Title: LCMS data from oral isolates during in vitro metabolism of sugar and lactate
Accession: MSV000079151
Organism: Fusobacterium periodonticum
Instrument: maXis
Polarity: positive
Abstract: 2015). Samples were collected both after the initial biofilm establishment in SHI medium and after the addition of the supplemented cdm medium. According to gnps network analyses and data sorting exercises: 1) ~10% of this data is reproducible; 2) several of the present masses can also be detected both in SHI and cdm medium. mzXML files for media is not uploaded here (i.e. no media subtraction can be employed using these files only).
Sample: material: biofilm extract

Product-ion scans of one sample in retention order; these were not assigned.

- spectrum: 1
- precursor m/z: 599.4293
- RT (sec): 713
    ProductMz  norm. int. %
===========================
     337.2063           100
     319.1953            67
     320.2021            25
     338.2095            22
     230.9187            20
     529.1910            13
     310.6985            13
     325.2156            13
     156.0580            13
     147.1224            12
     243.0968            11
     326.1998            11
     202.9538            11
     321.2261            11
//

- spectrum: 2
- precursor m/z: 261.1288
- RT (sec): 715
    ProductMz  norm. int. %
===========================
     261.1308           100
     259.2863            14
     259.1008            12
     246.1224            12
     156.9842            11
     245.2208            11
     217.1402            11
     224.1582            11
     232.0452            11
     136.0765            11
     203.1382            10
     259.2504            10
     232.0724            10
     227.0339             9
//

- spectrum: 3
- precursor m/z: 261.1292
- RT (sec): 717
    ProductMz  norm. int. %
===========================
     261.1306           100
     259.2835            12
     259.0933            10
     245.1958            10
     238.1603             8
     223.1848             7
     192.9414             7
     245.1179             7
     246.1098             6
     122.0960             6
      98.9868             6
     194.9342             6
     236.9701             6
     253.0930             6
//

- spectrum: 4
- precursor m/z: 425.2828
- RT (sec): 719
    ProductMz  norm. int. %
===========================
     425.2841           100
     423.3607            13
     264.2634            12
     185.0511            10
     198.9757            10
     369.2042            10
     117.0689             9
     383.2408             9
     189.0331             9
     213.0770             8
     383.0382             8
     175.1484             8
     378.2661             8
     423.2897             8
//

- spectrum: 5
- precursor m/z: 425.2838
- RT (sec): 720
    ProductMz  norm. int. %
===========================
     425.2881           100
     423.2818            14
     337.2002             6
     264.1245             6
     400.3961             5
     295.1264             5
     233.0892             5
     217.1958             4
     401.1451             4
     275.1107             4
     184.0750             4
     341.0668             4
     423.3337             4
     216.9818             4
//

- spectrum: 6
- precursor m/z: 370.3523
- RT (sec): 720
    ProductMz  norm. int. %
===========================
     161.1326           100
     149.1345            68
     370.3544            68
     175.1473            57
     189.1617            57
     193.1976            48
     243.2116            46
     147.1164            44
     203.1793            44
     299.2675            42
     229.2010            40
     165.1674            35
     259.2379            35
     109.1020            35
//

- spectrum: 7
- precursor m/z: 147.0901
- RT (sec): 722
    ProductMz  norm. int. %
===========================
     135.1033           100
     120.0829            35
     134.0966            29
     133.9616            28
     105.9576            27
     123.9621            25
     104.0680            24
     119.0670            20
     106.0139            18
     105.9996            18
     147.0922            16
     131.9570            15
     103.9576            15
     121.9618            15
//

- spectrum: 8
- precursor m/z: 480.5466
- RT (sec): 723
    ProductMz  norm. int. %
===========================
     480.5507           100
     456.2899            10
     477.3239            10
     289.2546            10
     294.9075             9
     395.3583             9
     174.9035             9
     175.1483             8
     441.2756             8
     453.4587             8
     418.2896             7
     394.9232             7
     460.1411             7
     328.9264             7
//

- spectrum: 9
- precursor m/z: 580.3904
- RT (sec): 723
    ProductMz  norm. int. %
===========================
     439.3753           100
     440.3805            31
     486.4372            16
     529.5204            15
     226.2134            14
     577.3641            14
     309.1742            13
     291.1498            12
     439.2014            12
     369.3544            11
     339.9283            11
     216.9378            11
     441.3879            11
     337.1709            10
//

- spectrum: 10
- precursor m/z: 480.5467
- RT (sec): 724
    ProductMz  norm. int. %
===========================
     480.5474           100
     166.1152            16
     184.0698            13
     270.3256            13
     478.5862            12
     401.1933            12
     439.1309            12
     286.8904            12
     212.8390            11
     435.9716            11
     290.1526            11
     405.1975            11
     380.1071            10
     366.8880             9
//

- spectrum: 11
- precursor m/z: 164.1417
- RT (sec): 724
    ProductMz  norm. int. %
===========================
     164.1439           100
     135.1041            18
     134.0954            16
     148.1103            13
     125.9883            13
     149.1215            11
     121.0845            11
     109.0519             9
     136.1091             9
     162.1277             9
     105.9403             8
     120.0813             8
//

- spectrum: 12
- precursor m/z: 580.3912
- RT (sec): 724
    ProductMz  norm. int. %
===========================
     439.3793           100
     440.3833            50
     211.1988            24
     390.8092            15
     580.3983            14
     577.8238            13
     492.8390            13
     562.9610            13
     148.0751            12
     431.9496            12
     448.3709            12
     577.3885            11
     189.1373            11
     254.2502            11
//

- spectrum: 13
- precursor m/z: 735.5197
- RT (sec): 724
    ProductMz  norm. int. %
===========================
     735.5235           100
     184.0740            57
     592.5653            20
     731.6120            15
     715.4511            14
     593.5783            14
     591.5672            13
     733.6299            13
     732.5905            12
     322.9121            12
     270.9752            11
     203.1241            11
     363.2148            11
     243.9510            11
//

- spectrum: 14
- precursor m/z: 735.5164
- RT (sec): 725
    ProductMz  norm. int. %
===========================
     735.5182           100
     184.0716            21
     592.5657            14
     330.9219            10
     684.5073            10
     732.5749             9
     265.2514             9
     649.4666             9
     625.8173             9
     271.9739             8
     362.8506             8
     733.6054             8
     710.0418             7
     731.5956             7
//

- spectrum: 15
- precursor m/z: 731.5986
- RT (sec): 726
    ProductMz  norm. int. %
===========================
     184.0734           100
     135.0060            28
     321.1477            18
     728.5363            16
     269.0214            16
     483.7986            15
     308.2951            14
     424.8191            14
     694.9399            14
     221.9290            14
     288.3145            14
     374.7943            14
     496.5766            13
     648.8175            13
//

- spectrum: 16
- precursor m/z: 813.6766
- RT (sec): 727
    ProductMz  norm. int. %
===========================
     184.0731           100
     813.6866            23
     185.0768            10
     176.9969             8
     428.3085             7
     125.0003             6
     300.9844             6
     200.9541             5
     166.0637             5
     226.9475             5
     675.1560             5
     134.9994             5
     264.2587             5
     437.1765             5
//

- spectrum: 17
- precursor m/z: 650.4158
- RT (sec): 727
    ProductMz  norm. int. %
===========================
     650.4146           100
     285.2406            80
     647.4566            51
     276.1878            45
     513.4954            45
     415.1364            41
     540.1615            37
     264.2635            37
     514.1631            36
     379.1140            35
     648.7359            35
     548.1979            34
     449.1882            33
     470.8239            32
//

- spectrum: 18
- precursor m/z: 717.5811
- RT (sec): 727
    ProductMz  norm. int. %
===========================
     184.0730           100
     717.5858            54
     575.5034            13
     691.8212            12
     646.4467            11
     208.0634            11
     335.1748            10
     553.2420            10
     624.0258            10
     495.7872             9
     649.4305             9
     343.0175             9
     265.2642             9
     536.2600             9
//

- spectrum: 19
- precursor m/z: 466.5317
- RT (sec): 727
    ProductMz  norm. int. %
===========================
     466.5359           100
     423.2819            16
     301.1882            16
     307.9785            15
     161.1305            13
     328.2480            13
     297.0783            12
     200.9512            12
     159.9655            12
     464.9605            12
     327.3292            12
     366.8838            11
     464.4114            11
     427.3288            11
//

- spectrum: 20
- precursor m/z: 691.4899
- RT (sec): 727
    ProductMz  norm. int. %
===========================
     691.4972           100
     184.0719            21
     689.5598            12
     339.2864            10
     688.7101            10
     156.1026            10
     185.0793             9
     233.0738             8
     226.9347             8
     296.2590             7
     311.2528             7
     689.3840             7
     369.1631             7
     466.8765             7
//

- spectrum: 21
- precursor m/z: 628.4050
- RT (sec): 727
    ProductMz  norm. int. %
===========================
     628.4061           100
     137.0952            12
     625.3837            11
     433.3151            11
     605.3304            10
     343.2608            10
     267.2159             9
     327.8299             9
     607.4476             9
     421.0002             8
     490.9113             8
     598.0176             8
     225.1992             7
     563.1260             7
//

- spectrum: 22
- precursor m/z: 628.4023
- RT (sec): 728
    ProductMz  norm. int. %
===========================
     628.4057           100
     433.8040            12
     339.2496            12
     625.9112            12
     304.8812            11
     225.1991            11
     485.3884            10
     619.7177            10
     414.8484             9
     333.0211             9
     353.0941             9
     539.9301             8
     625.0651             8
     341.2357             7
//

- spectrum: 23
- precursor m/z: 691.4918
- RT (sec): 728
    ProductMz  norm. int. %
===========================
     691.4959           100
     184.0720            33
     266.9133            10
     549.5266            10
     107.9675             9
     202.9905             9
     254.1451             9
     262.9290             8
     489.1490             8
     494.5558             8
     630.7703             8
     641.1594             8
     645.4500             8
     385.3863             8
//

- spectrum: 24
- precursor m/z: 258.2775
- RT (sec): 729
    ProductMz  norm. int. %
===========================
     258.2775           100
     142.9447            30
     153.1230            30
     240.2625            26
     213.0042            24
     234.9095            24
     140.9198            19
     217.8561            18
//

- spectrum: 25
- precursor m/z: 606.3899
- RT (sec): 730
    ProductMz  norm. int. %
===========================
     606.3935           100
     262.9225            11
     603.4074            10
     556.5704             9
     362.8881             8
     539.0841             8
     399.8742             8
     519.2523             8
     441.8661             8
     324.1968             7
     604.4467             7
     404.3080             7
     560.8371             6
     253.2543             6
//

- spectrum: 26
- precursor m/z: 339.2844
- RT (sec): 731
    ProductMz  norm. int. %
===========================
     339.2858           100
     130.0649            27
     151.1323            11
     283.1805            11
     123.1119            10
     322.3147             9
     235.1750             9
     323.2622             9
     337.1305             9
     262.8548             8
     245.0897             8
     212.9519             8
     298.8027             8
     205.0030             8
//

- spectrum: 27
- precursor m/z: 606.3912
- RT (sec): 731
    ProductMz  norm. int. %
===========================
     606.3932           100
     603.9367            14
     402.9086            14
     604.5411            14
     293.1908            13
     566.7299            13
     539.3106            12
     255.9314            12
     362.8730            12
     221.1349            11
     540.1752            11
     302.9349            10
     604.4451            10
     321.9110            10
//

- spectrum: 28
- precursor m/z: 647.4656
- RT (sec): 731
    ProductMz  norm. int. %
===========================
     647.4686           100
     184.0735            14
     614.3735            13
     643.9972            13
     383.8173            13
     236.9822            12
     391.2455            12
     496.9000            12
     259.1604            11
     356.9001            11
     397.8273            11
     306.8478            11
     313.1411            11
     606.9080            11
//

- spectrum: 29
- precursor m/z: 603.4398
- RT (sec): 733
    ProductMz  norm. int. %
===========================
     603.4446           100
     281.2245             8
     242.9259             7
     560.7710             7
     299.0022             7
     264.9691             6
     346.8874             6
     558.0079             6
     583.3663             6
     467.1257             6
     351.2303             5
     184.8858             5
     465.4024             5
     262.9095             5
//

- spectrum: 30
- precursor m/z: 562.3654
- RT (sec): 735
    ProductMz  norm. int. %
===========================
     562.3683           100
     560.4203            23
     559.4189            21
     559.4262             8
     136.0067             8
     281.1711             7
     386.1291             7
     429.3633             6
     560.3705             6
     540.9246             6
     530.3997             6
     529.3551             6
     244.8778             6
     540.8367             6
//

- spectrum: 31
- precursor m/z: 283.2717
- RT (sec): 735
    ProductMz  norm. int. %
===========================
     240.2674           100
     151.0075            47
     167.0088            45
     237.0649            45
     262.2000            43
     261.2663            40
     242.2439            39
     277.0217            38
     200.9539            36
     175.0007            34
     241.2657            32
     203.9613            27
     241.8971            25
     220.8478            24
//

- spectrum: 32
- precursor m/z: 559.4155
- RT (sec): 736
    ProductMz  norm. int. %
===========================
     559.4169           100
     256.2631            26
     257.2635            23
     356.8962            19
     306.0742            17
     414.7186            16
     308.9325            15
     378.7729            15
     409.8978            15
     173.0789            14
     195.0424            13
     495.8134            13
     466.7601            12
     518.3546            12
//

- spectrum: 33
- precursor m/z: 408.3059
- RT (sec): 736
    ProductMz  norm. int. %
===========================
     250.1772           100
     221.1748            53
     236.1614            19
     266.1729            18
     406.2916            12
     251.1788            11
     192.1348            11
     222.1795            10
     206.1504             9
     150.0874             9
     248.1604             9
     220.1649             9
     362.3019             9
     267.1750             8
//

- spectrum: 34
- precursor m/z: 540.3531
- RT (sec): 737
    ProductMz  norm. int. %
===========================
     540.3545           100
     270.9833            12
     538.3912             9
     536.5826             8
     397.3626             7
     335.1856             7
     538.4282             7
     152.0659             7
     284.2330             7
     475.7466             7
     445.0807             7
     417.2354             6
     250.1742             6
     408.3317             6
//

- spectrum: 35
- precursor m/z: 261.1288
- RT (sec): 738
    ProductMz  norm. int. %
===========================
     261.1292           100
      98.0603            11
     240.0005            11
     118.9454            11
     203.1409            10
     222.1795             9
     142.8996             8
     259.2951             8
     208.9889             8
     259.1797             7
     186.9265             6
     221.1143             6
     204.1491             5
      98.0781             4
//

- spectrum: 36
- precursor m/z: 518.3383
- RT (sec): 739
    ProductMz  norm. int. %
===========================
     518.3400           100
     515.3967            18
     515.3496             7
     516.3700             6
     478.3318             6
     227.9552             5
     211.1233             5
     477.3326             4
     368.3262             4
     516.4023             4
     244.8406             4
     481.8653             4
     487.3857             4
     449.8803             4
//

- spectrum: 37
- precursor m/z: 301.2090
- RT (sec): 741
    ProductMz  norm. int. %
===========================
     301.2102           100
     258.2509            13
     259.2554             9
     258.2802             9
     240.2325             8
     221.2267             8
     257.2672             8
     277.2737             8
     241.8694             8
     299.3019             8
     299.1590             7
     276.2705             7
     177.0949             7
     136.1159             6
//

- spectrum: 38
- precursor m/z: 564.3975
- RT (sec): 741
    ProductMz  norm. int. %
===========================
     229.1781           100
     423.3760            72
     257.2116            64
     336.2313            50
     352.1898            33
     424.3859            33
     564.3965            31
     230.1821            30
     251.2337            27
     308.1944            25
     353.2015            23
     301.2090            20
     198.1851            20
     241.2168            16
//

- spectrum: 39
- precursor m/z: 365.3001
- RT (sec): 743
    ProductMz  norm. int. %
===========================
     365.3025           100
     322.9618             4
     363.3036             4
     334.1154             4
     363.0703             3
     130.0572             3
     363.2106             3
     184.0723             3
     296.1837             3
     149.1327             3
     243.1122             3
     350.2540             3
     157.1013             3
     249.1413             3
//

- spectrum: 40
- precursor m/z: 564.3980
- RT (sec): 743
    ProductMz  norm. int. %
===========================
     229.1769           100
     257.2079            47
     564.3958            33
     336.2256            25
     352.1842            21
     238.2522            21
     365.3035            18
     423.3824            18
      95.0830            18
     230.1810            17
     183.1769            17
     425.3931            17
     436.3115            15
     296.2076            13
//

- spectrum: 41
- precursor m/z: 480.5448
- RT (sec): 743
    ProductMz  norm. int. %
===========================
     480.5486           100
     459.2875             6
     387.2038             6
     301.2227             6
     478.3532             5
     398.2126             5
     134.9343             5
     335.3170             5
     270.3057             5
     477.2065             5
     377.2872             5
     213.9552             5
     221.1675             4
     252.1471             4
//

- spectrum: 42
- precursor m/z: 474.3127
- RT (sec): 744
    ProductMz  norm. int. %
===========================
     474.3156           100
     250.1773            29
     236.1585            16
     471.3547            14
     221.1802            13
     404.1642            10
     248.1696            10
     456.3889             9
     303.2226             9
     135.0050             9
     327.1925             9
     266.1722             9
     133.9789             8
     455.3551             8
//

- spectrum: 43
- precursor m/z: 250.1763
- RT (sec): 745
    ProductMz  norm. int. %
===========================
     250.1758           100
     218.1558            11
     248.2341            10
     149.0619             9
     208.0978             8
     212.0931             8
     126.9707             7
     233.1528             7
//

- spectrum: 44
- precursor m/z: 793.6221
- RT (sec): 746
    ProductMz  norm. int. %
===========================
     408.3086           100
     250.1757            96
     221.1735            66
     266.1715            59
     236.1615            42
     409.3107            41
     206.1480            26
     237.1609            22
     178.1206            21
     362.3029            20
     222.1820            19
     192.1321            17
     363.3012            14
     150.0867            12
//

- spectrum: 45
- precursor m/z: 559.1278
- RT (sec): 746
    ProductMz  norm. int. %
===========================
     559.1306           100
     173.0767            24
     424.2815            16
     434.3223            15
     280.1476            15
     135.0009            13
     353.9210            13
     434.9695            13
     174.0726            12
     175.0793            11
     557.5898            11
     556.5845            10
     369.2394            10
     535.7899            10
//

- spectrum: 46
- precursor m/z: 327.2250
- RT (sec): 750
    ProductMz  norm. int. %
===========================
     327.2262           100
     286.3080            11
     248.2458             7
     136.1183             6
     284.1360             6
     242.2133             6
     144.1060             6
     247.2406             6
     177.1665             5
      96.0838             5
     246.8848             5
     325.2623             5
     201.0163             5
     133.0453             5
//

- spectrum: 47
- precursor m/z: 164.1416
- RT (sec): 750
    ProductMz  norm. int. %
===========================
     164.1429           100
     135.1031            35
     134.0956            25
     120.0810            14
     149.1200            11
     152.0955            10
     148.1078             9
     162.1060             9
     147.0789             9
     147.1006             8
     146.0960             8
     121.0917             8
     159.0457             7
     162.0060             7
//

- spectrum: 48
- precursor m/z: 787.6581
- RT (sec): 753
    ProductMz  norm. int. %
===========================
     184.0722           100
     185.0800            19
     787.6608            16
     185.9918            14
     785.6642            12
     310.9267            11
     749.1633            11
     438.2054            10
     186.0733            10
     485.4066            10
      98.9837            10
     666.4610            10
     200.9515            10
     739.5958             9
//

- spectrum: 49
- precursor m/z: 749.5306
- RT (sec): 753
    ProductMz  norm. int. %
===========================
     749.5350           100
     747.5164            24
     184.0744            17
     359.0620            13
     709.5012            13
     617.2784            13
     200.9514            12
     411.1967            12
     342.9183            12
     438.4971            12
     198.1569            12
     220.2098            11
     330.2686            11
     226.9560            11
//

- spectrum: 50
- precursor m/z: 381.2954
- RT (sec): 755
    ProductMz  norm. int. %
===========================
     381.2970           100
     364.1902             5
     247.2196             5
     378.1580             5
     357.8488             5
     379.1378             5
     343.2096             5
     167.0014             4
     313.2014             4
     211.0455             4
     363.2717             4
     296.1258             3
     199.1331             3
     379.7464             3
//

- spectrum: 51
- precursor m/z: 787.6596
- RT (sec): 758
    ProductMz  norm. int. %
===========================
     184.0740           100
     787.6576            45
     185.0763            25
     243.9386            23
      98.9830            16
     785.6520            16
     785.4523            16
     606.5528            15
     480.5542            15
     522.3188            14
     185.9973            14
     415.2058            14
     125.0007            14
     264.2703            14
//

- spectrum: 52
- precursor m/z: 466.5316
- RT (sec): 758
    ProductMz  norm. int. %
===========================
     466.5311           100
     412.2950             9
     373.3047             9
     464.5189             8
     325.8045             8
     381.2874             8
     342.2440             7
     147.0113             7
     404.3204             7
     464.3174             7
     201.9542             7
     280.1279             6
     448.3664             6
     353.9139             6
//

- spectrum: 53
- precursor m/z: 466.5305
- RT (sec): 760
    ProductMz  norm. int. %
===========================
     466.5331           100
     242.2865            16
     323.0011            12
     161.0952            10
     387.3815            10
     143.0827            10
     196.1224             9
     158.9652             9
     303.7946             9
     312.8242             8
     422.9585             8
     464.3431             8
     270.9768             7
     425.1839             7
//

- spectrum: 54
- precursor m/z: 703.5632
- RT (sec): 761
    ProductMz  norm. int. %
===========================
     184.0721           100
     561.5229            41
     703.5700            35
     313.2766            25
     563.5327            22
     562.5231            22
     280.2609            15
     185.0742            11
     184.1343             9
     125.0052             8
     701.5549             8
     330.9035             8
     633.5174             8
     280.1994             8
//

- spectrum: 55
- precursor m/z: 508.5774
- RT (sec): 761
    ProductMz  norm. int. %
===========================
     508.5779           100
     371.1196            13
     381.3003            11
     490.5541            11
     220.9396            11
     134.9990            10
     344.2976             9
     271.0423             9
     256.3040             9
     469.3566             9
     270.9800             8
     473.1672             8
     226.9497             8
     316.9632             8
//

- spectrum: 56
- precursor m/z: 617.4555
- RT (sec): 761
    ProductMz  norm. int. %
===========================
     617.4555           100
     260.2061            36
     336.2032            36
     614.8373            35
     153.1674            34
     558.1603            33
     381.2870            32
     415.9193            31
     352.8884            31
     415.2377            30
     415.9639            28
     352.9370            27
     477.3410            27
     451.2024            27
//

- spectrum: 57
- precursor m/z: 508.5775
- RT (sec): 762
    ProductMz  norm. int. %
===========================
     508.5820           100
     265.9679            12
     459.2191            11
     506.5645            10
     147.1174             9
     212.0264             9
     218.1911             9
     375.8272             8
     256.3079             8
     256.2625             8
     301.9345             8
     401.9902             8
     370.1923             7
     466.3260             7
//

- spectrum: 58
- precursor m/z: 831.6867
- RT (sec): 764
    ProductMz  norm. int. %
===========================
     184.0740           100
     652.6013            37
     146.9808            35
     831.6956            21
     652.6502            15
     776.5895            14
     380.3047            13
     651.5829            12
     828.6833            12
     185.0835            11
     467.5692            11
     530.3222            11
     628.5833            10
     700.3645            10
//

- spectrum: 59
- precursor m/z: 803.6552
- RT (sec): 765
    ProductMz  norm. int. %
===========================
     184.0728           100
     803.6595            15
     801.6370            12
     559.5045            10
     600.8586            10
     644.0102            10
     319.1143            10
     799.5478            10
     726.5873            10
     772.5978            10
     381.1901            10
     542.9219            10
     336.9370             9
     375.3569             9
//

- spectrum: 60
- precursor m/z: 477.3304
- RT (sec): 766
    ProductMz  norm. int. %
===========================
     475.3208           100
     477.3293            65
     270.9828            44
     205.0173            26
     396.2096            23
     107.0493            23
     149.0605            21
     136.9275            18
     167.0707            18
     394.1918            17
     434.9573            17
     233.1164            17
     433.2697            17
     446.3246            17
//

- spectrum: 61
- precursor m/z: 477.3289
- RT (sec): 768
    ProductMz  norm. int. %
===========================
     475.3226           100
     477.3303            97
     265.9616            34
     459.3260            30
     474.3024            30
     149.0598            27
     107.0431            25
     158.1533            25
     256.2978            24
     475.3904            24
     451.3675            24
     294.8836            23
     459.2578            23
     270.9757            22
//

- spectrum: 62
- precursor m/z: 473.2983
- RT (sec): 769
    ProductMz  norm. int. %
===========================
     473.3005           100
     471.3274            77
     149.0574            72
     270.9703            69
     107.0513            67
     229.0925            66
     351.3425            62
     419.3726            62
     200.9507            61
     263.0421            56
     195.1176            55
     288.2600            55
     433.2821            53
     163.1122            51
//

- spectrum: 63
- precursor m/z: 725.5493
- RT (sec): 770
    ProductMz  norm. int. %
===========================
     725.5553           100
     542.4911            46
     146.9809            41
     543.4854            21
     544.5078            14
     666.4853            12
     270.9849            10
     670.7784             9
     134.9991             9
     580.9037             8
     425.2417             8
     120.9695             8
     520.5329             8
     193.1655             8
//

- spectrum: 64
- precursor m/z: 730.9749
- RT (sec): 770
    ProductMz  norm. int. %
===========================
     184.0740           100
     730.9746            60
     589.5527            26
     728.5652            20
     592.5760            16
     421.1639            15
     727.5582            15
     136.1160            13
     158.9603            13
     663.4174            13
     226.9499            12
     288.9941            12
     348.2792            12
     687.8804            12
//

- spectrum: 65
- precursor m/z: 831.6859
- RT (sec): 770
    ProductMz  norm. int. %
===========================
     184.0720           100
     831.6837            51
     652.6021            36
     829.7011            19
     542.9036            17
     384.8672            17
     158.9628            17
     478.3421            16
     653.6121            16
     689.6406            16
     270.9878            15
     612.6192            15
     200.9537            15
     359.2127            15
//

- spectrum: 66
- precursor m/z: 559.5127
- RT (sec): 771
    ProductMz  norm. int. %
===========================
     559.5206           100
     396.9823            12
     270.9656            12
     423.9373            12
     499.3163            11
     557.3032            11
     257.2225            11
     129.9914            11
     430.9156            11
     256.2562            10
     353.9174            10
      90.9721            10
     539.4448             9
     169.1013             9
//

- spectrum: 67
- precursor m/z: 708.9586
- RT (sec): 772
    ProductMz  norm. int. %
===========================
     708.9658           100
     184.0730            49
     705.5702            37
     185.0757            30
     186.0786            18
     706.5773            15
     124.9990            15
     486.9024            13
     173.0750            12
     706.2534            11
     467.4055            11
     219.1712            10
     652.4044            10
     704.8958            10
//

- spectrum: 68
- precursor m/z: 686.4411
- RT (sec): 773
    ProductMz  norm. int. %
===========================
     686.4488           100
     664.0524             8
     533.0062             7
     195.0034             7
     275.9330             7
     299.0125             7
     184.0704             6
     426.8597             6
     583.1980             6
     661.2653             6
     302.1939             6
     683.9662             6
     185.0861             5
     370.9316             5
//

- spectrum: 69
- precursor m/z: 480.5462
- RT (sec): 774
    ProductMz  norm. int. %
===========================
     480.5468           100
     478.5364             4
     256.2984             4
     159.1208             3
     456.3280             3
     145.0967             3
     478.3361             3
     254.2848             3
     270.9834             3
     211.1465             3
     438.3758             3
     392.3486             3
     242.2798             3
     270.3137             3
//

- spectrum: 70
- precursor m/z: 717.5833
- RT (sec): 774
    ProductMz  norm. int. %
===========================
     184.0729           100
     686.4484            38
     226.9527            17
     686.9583            16
     578.5511            16
     313.2726            15
     185.0781            14
     700.0800            12
     577.5555            12
     717.5881            11
     268.1797            11
     424.9911            10
     121.1018            10
     714.6010             9
//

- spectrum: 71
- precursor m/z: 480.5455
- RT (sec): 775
    ProductMz  norm. int. %
===========================
     478.3360           100
     449.4053            69
     477.3278            61
     421.2796            60
     242.2907            59
     184.8884            51
     435.3243            51
     437.2158            50
     478.2482            50
     228.2830            49
     423.3123            49
     478.4816            49
     342.8767            47
     153.9093            46
//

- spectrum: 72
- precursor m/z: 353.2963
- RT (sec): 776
    ProductMz  norm. int. %
===========================
     184.0748           100
     264.2723            68
     265.2748            22
     125.0029            20
     331.3067            17
     236.2508            13
     224.1700            13
      98.9853            11
     109.1011            11
     166.0711            11
     226.9558            11
     322.2513            11
     110.0929            10
     247.2477            10
//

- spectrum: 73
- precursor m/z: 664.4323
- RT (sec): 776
    ProductMz  norm. int. %
===========================
     264.2758           100
     311.3073            83
     662.4700            55
     661.6010            50
     662.6036            47
     252.2874            44
     341.2276            40
     150.1305            38
     661.4462            37
     239.2405            35
     233.1598            35
     323.0001            35
     661.5466            34
     532.9307            34
//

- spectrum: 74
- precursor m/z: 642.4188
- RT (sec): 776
    ProductMz  norm. int. %
===========================
     135.0100           100
     640.6133            95
     380.3082            85
     371.2765            81
     312.2950            80
     501.4398            79
     251.1696            77
     255.2295            77
     336.9489            75
     109.1029            74
     358.2092            71
     347.2279            70
     244.9787            69
     516.8219            69
//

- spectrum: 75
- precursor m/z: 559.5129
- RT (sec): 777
    ProductMz  norm. int. %
===========================
     556.3763           100
     184.9158            79
     333.2128            78
     200.9530            77
     287.9749            74
     542.5115            69
     435.3148            64
     406.3557            61
     521.3381            59
     488.8997            58
     515.3307            58
     557.5032            58
     515.9039            57
     447.2929            53
//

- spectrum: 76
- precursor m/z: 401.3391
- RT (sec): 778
    ProductMz  norm. int. %
===========================
     184.0700           100
     172.1197            87
     390.2648            87
     135.1218            85
     157.1065            85
     173.1028            85
     135.0083            84
     390.7721            84
     147.1151            82
     199.0773            81
     183.1207            80
     131.0861            77
     163.1095            77
     149.1364            74
//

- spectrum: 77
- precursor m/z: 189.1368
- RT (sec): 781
    ProductMz  norm. int. %
===========================
     189.1394           100
     134.0964            53
     149.1224            39
     160.1086            20
     161.1104            15
     118.0659            14
     150.1188            14
     162.1276            14
     146.0982            13
     177.9435            13
     118.9672            12
     135.0985            12
     159.0858            11
     187.0954            10
//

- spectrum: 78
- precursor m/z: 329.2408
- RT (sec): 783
    ProductMz  norm. int. %
===========================
     329.2435           100
     286.2786            21
     268.2639            17
     327.2304            11
     289.1528            10
     191.1403             9
     261.1441             9
     327.1814             9
     327.3326             8
     287.2827             8
     311.1473             8
     325.7287             5
     271.0455             4
//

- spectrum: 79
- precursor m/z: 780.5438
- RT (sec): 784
    ProductMz  norm. int. %
===========================
     780.5496           100
     146.9801            51
     184.0748            15
     575.5051            15
     597.4786            10
     185.0744             9
     576.5204             9
     721.4879             9
     173.0841             8
     477.3522             7
     123.1162             7
     119.0822             7
     137.1347             7
     125.0049             6
//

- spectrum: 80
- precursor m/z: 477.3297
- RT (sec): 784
    ProductMz  norm. int. %
===========================
     477.3316           100
     475.3211            31
     195.1035             7
     452.3783             6
     392.3090             6
     173.0844             5
     289.1732             5
     415.3309             5
     183.1660             5
     160.0913             5
     369.2968             5
     430.3455             5
     459.3896             5
     414.9903             5
//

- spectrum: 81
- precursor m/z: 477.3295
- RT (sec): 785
    ProductMz  norm. int. %
===========================
     477.3313           100
     475.3219            35
     475.3982            10
     465.8065             8
     270.9805             8
     475.2087             8
     474.3637             7
     253.2672             7
     343.2130             6
     256.3025             6
     457.2937             6
     218.1618             6
     475.2606             6
     163.1148             5
//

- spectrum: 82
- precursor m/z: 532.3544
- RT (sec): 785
    ProductMz  norm. int. %
===========================
     532.3596           100
     329.2437             3
     465.2223             3
     517.3542             3
     530.3910             3
     406.7490             3
     443.2439             3
     513.3079             2
     135.0039             2
     226.9531             2
     268.9365             2
     465.9397             2
     515.4050             2
     396.9111             2
//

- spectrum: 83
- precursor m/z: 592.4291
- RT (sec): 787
    ProductMz  norm. int. %
===========================
     257.2095           100
     336.2288            55
     285.2418            32
     229.1815            29
     451.4157            29
     592.4272            20
     452.4207            17
     183.1734            15
     337.2323            12
     150.1262            11
     380.2173            11
     109.1081            10
     184.8793            10
     258.2148            10
//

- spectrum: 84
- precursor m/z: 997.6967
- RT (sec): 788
    ProductMz  norm. int. %
===========================
     997.6949           100
     158.9629            11
     831.4879            11
     417.0246            10
     745.3386            10
     400.3405             9
     227.9525             9
     297.1815             9
     523.3146             9
     494.5654             9
     548.8883             9
     782.5823             9
     861.5392             9
     146.9873             9
//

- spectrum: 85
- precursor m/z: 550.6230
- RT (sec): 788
    ProductMz  norm. int. %
===========================
     550.6299           100
     548.5197            12
     298.3354            11
     297.3394            11
     487.3422             9
     226.9569             8
     510.3506             8
     436.3281             8
     130.1663             8
     299.3400             8
     237.1602             8
     270.9787             8
     464.8966             7
     479.3396             7
//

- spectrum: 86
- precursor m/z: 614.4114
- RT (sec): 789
    ProductMz  norm. int. %
===========================
     614.4119           100
     120.9663            21
     145.9972            17
     572.3730            14
     571.3753            12
     611.3889            12
     518.8675            10
     558.0322            10
     573.3755             9
     251.2411             9
     174.0807             9
     495.5749             9
     279.2646             9
     430.8994             9
//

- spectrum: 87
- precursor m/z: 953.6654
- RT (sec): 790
    ProductMz  norm. int. %
===========================
     953.6713           100
     522.5867            10
     366.9260             7
     482.9147             7
     294.9350             7
     495.3667             6
     265.9553             6
     430.9103             6
     243.9447             6
     158.9679             6
     826.2793             6
     362.9189             6
     882.4844             6
     271.9805             6
//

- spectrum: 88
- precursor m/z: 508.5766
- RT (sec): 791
    ProductMz  norm. int. %
===========================
     508.5810           100
     506.5642            10
     499.3610             7
     484.7268             7
     219.1330             6
     381.3181             6
     219.1035             6
     464.7976             6
     359.0202             6
     505.4009             6
     256.3105             5
     238.9564             5
     375.8734             5
     158.9728             5
//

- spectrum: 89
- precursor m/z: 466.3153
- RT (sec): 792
    ProductMz  norm. int. %
===========================
     466.3208           100
     464.3069            10
     135.0024             8
     463.3520             7
     463.4690             6
     242.2830             6
     377.2878             6
     191.0966             5
     260.9517             5
     262.9488             5
     282.3142             5
     157.0916             4
     270.3224             4
     226.9441             4
//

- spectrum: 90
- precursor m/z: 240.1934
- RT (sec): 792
    ProductMz  norm. int. %
===========================
     240.1965           100
     166.1255            10
     212.1138             8
     181.1581             7
     222.1812             6
      97.0638             6
     152.1030             6
     125.0942             5
     107.0906             5
     174.0913             5
     198.1206             4
//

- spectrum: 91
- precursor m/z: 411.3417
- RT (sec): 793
    ProductMz  norm. int. %
===========================
     411.3417           100
     237.1267            16
     273.0188            14
     216.9234            13
     409.3006            11
     343.0512             9
     184.0752             9
     301.1541             8
     371.2851             8
     409.2620             8
     393.7775             7
     409.3707             7
     342.9001             7
     373.2281             7
//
